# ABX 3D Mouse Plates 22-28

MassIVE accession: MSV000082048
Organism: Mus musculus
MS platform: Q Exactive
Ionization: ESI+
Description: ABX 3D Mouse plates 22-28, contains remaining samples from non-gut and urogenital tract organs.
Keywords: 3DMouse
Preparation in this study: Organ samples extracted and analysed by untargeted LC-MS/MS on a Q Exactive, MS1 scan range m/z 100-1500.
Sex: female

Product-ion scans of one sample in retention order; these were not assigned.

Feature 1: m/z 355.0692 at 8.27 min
• m/z 55.055 intensité 2
• m/z 57.070 intensité 2
• m/z 61.011 intensité 10
• m/z 62.990 intensité 2
• m/z 69.070 intensité 2
• m/z 71.086 intensité 5
• m/z 73.047 intensité 49
• m/z 75.026 intensité 12
• m/z 77.005 intensité 5
• m/z 79.021 intensité 18
• m/z 91.057 intensité 100
• m/z 93.036 intensité 16
• m/z 95.016 intensité 19
• m/z 103.075 intensité 5
• m/z 117.073 intensité 12
• m/z 131.088 intensité 13
• m/z 135.083 intensité 3
• m/z 268.977 intensité 11
• m/z 285.009 intensité 57
• m/z 286.010 intensité 3
• m/z 303.020 intensité 5
• m/z 313.292 intensité 3
• m/z 331.302 intensité 10
• m/z 341.096 intensité 2
• m/z 355.069 intensité 39

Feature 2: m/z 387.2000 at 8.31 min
• m/z 55.935 intensité 3
• m/z 72.937 intensité 12
• m/z 90.948 intensité 4
• m/z 91.054 intensité 4
• m/z 165.036 intensité 3
• m/z 217.898 intensité 3
• m/z 385.182 intensité 7
• m/z 387.198 intensité 100

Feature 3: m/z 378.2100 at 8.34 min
• m/z 57.070 intensité 4
• m/z 72.937 intensité 4
• m/z 90.948 intensité 2
• m/z 156.139 intensité 3
• m/z 184.890 intensité 2
• m/z 243.068 intensité 2
• m/z 257.084 intensité 2
• m/z 331.136 intensité 2
• m/z 333.149 intensité 12
• m/z 335.166 intensité 51
• m/z 336.170 intensité 8
• m/z 337.182 intensité 100
• m/z 338.185 intensité 11
• m/z 353.178 intensité 4
• m/z 355.193 intensité 75
• m/z 356.197 intensité 10
• m/z 378.208 intensité 2

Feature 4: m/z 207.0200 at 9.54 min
• m/z 115.964 intensité 100
• m/z 133.974 intensité 26
• m/z 148.086 intensité 2
• m/z 156.991 intensité 3
• m/z 165.114 intensité 10
• m/z 165.991 intensité 8
• m/z 184.001 intensité 14

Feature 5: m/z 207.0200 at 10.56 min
• m/z 115.964 intensité 100
• m/z 116.972 intensité 3
• m/z 133.974 intensité 31
• m/z 156.991 intensité 5
• m/z 165.113 intensité 4
• m/z 165.991 intensité 8
• m/z 184.001 intensité 16

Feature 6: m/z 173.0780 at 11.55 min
• m/z 59.050 intensité 3
• m/z 118.967 intensité 7
• m/z 173.078 intensité 100

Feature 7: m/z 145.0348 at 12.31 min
• m/z 62.929 intensité 7
• m/z 78.997 intensité 2
• m/z 84.960 intensité 14
• m/z 97.007 intensité 6
• m/z 102.970 intensité 2
• m/z 103.955 intensité 7
• m/z 104.008 intensité 3
• m/z 118.967 intensité 3
• m/z 121.966 intensité 45
• m/z 122.019 intensité 100
• m/z 140.030 intensité 2
• m/z 145.035 intensité 3
